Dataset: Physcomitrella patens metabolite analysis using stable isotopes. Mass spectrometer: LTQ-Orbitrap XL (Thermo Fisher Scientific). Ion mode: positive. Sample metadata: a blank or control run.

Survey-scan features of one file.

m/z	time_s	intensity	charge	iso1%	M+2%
224.459	390	1.1e4	-	-	-
578.703	390	7.9e3	-	-	-
116.971	390	7.6e3	-	-	-
257.055	390	7.0e3	-	-	-
173.011	390	7.0e3	-	-	-
297.242	390	6.3e3	-	-	-
172.972	392	6.5e4	-	-	-
449.814	392	5.4e4	-	-	-
162.034	392	5.2e4	-	-	-
180.990	392	4.9e4	-	-	-
239.931	392	4.3e4	-	-	-
197.081	392	3.1e4	-	-	-
176.032	392	2.6e4	-	-	-
112.017	392	1.8e4	-	-	-
253.946	392	1.7e4	-	-	-
247.436	392	1.7e4	-	-	-
197.854	392	1.6e4	-	-	-
578.683	392	1.5e4	-	-	-
194.447	392	1.5e4	-	-	-
383.212	392	1.5e4	-	-	-
188.628	392	1.4e4	-	-	-
173.008	392	1.2e4	-	-	-
292.376	392	1.2e4	-	-	-
578.737	392	1.2e4	-	-	-
265.006	392	1.1e4	-	-	-
172.956	392	1.0e4	-	-	-
317.900	392	9.7e3	-	-	-
348.949	392	9.1e3	-	-	-
172.946	392	9.0e3	-	-	-
179.475	392	8.6e3	-	-	-
578.793	392	8.4e3	-	-	-
332.905	392	8.3e3	-	-	-
104.018	392	8.3e3	-	-	-
172.944	392	8.3e3	-	-	-
232.039	392	6.2e3	-	-	-
279.909	393	3.8e4	-	-	-
301.888	393	3.4e4	-	-	-
181.029	393	2.9e4	-	-	-
139.963	393	2.1e4	-	-	-
245.993	393	2.1e4	-	-	-
306.999	393	1.9e4	-	-	-
213.999	393	1.9e4	-	-	-
275.938	393	1.9e4	-	-	-
150.458	393	1.5e4	-	-	-
376.039	393	1.3e4	-	-	-
191.988	393	1.3e4	-	-	-
319.899	393	1.2e4	-	-	-
150.456	393	1.2e4	-	-	-
406.792	393	1.1e4	-	-	-
447.819	393	9.7e3	2	60	-
525.715	393	9.6e3	-	-	-
257.035	393	9.0e3	-	-	-
200.422	393	8.9e3	-	-	-
116.970	393	8.8e3	-	-	-
578.670	393	8.3e3	-	-	-
306.892	393	8.1e3	-	-	-
196.056	393	7.7e3	-	-	-
163.018	393	7.2e3	-	-	-
214.988	393	7.0e3	-	-	-
272.942	393	6.7e3	-	-	-
215.958	393	6.7e3	-	-	-
218.042	393	5.7e3	-	-	-
408.787	395	4.7e4	-	-	-
172.970	395	4.3e4	-	-	-
188.992	395	3.0e4	-	-	-
172.967	395	2.4e4	-	-	-
171.969	395	1.8e4	-	-	-
512.823	395	1.6e4	-	-	-
172.955	395	1.6e4	-	-	-
237.459	395	1.5e4	-	-	-
172.999	395	1.5e4	-	-	-
250.025	395	1.5e4	-	-	-
164.998	395	1.2e4	-	-	-
485.812	395	1.2e4	-	-	-
305.895	395	1.1e4	-	-	-
570.712	395	1.0e4	-	-	-
204.019	395	1.0e4	-	-	-
232.984	395	9.8e3	-	-	-
214.456	395	9.6e3	-	-	-
251.951	395	9.4e3	-	-	-
127.979	395	8.8e3	-	-	-
494.830	395	8.5e3	-	-	-
170.971	395	7.7e3	-	-	-
173.014	395	7.6e3	-	-	-
173.017	395	7.2e3	-	-	-
453.804	395	7.0e3	-	-	-
172.941	395	6.5e3	-	-	-
111.968	395	6.3e3	-	-	-
129.951	395	6.2e3	-	-	-
332.886	395	5.9e3	-	-	-
116.976	395	5.6e3	-	-	-
453.785	395	5.1e3	-	-	-
494.812	397	4.2e4	-	-	-
289.905	397	3.6e4	-	-	-
230.984	397	3.5e4	-	-	-
138.030	397	2.8e4	-	-	-
304.928	397	2.6e4	-	-	-
214.000	397	2.5e4	-	-	-
237.935	397	2.4e4	-	-	-
131.950	397	2.4e4	-	-	-
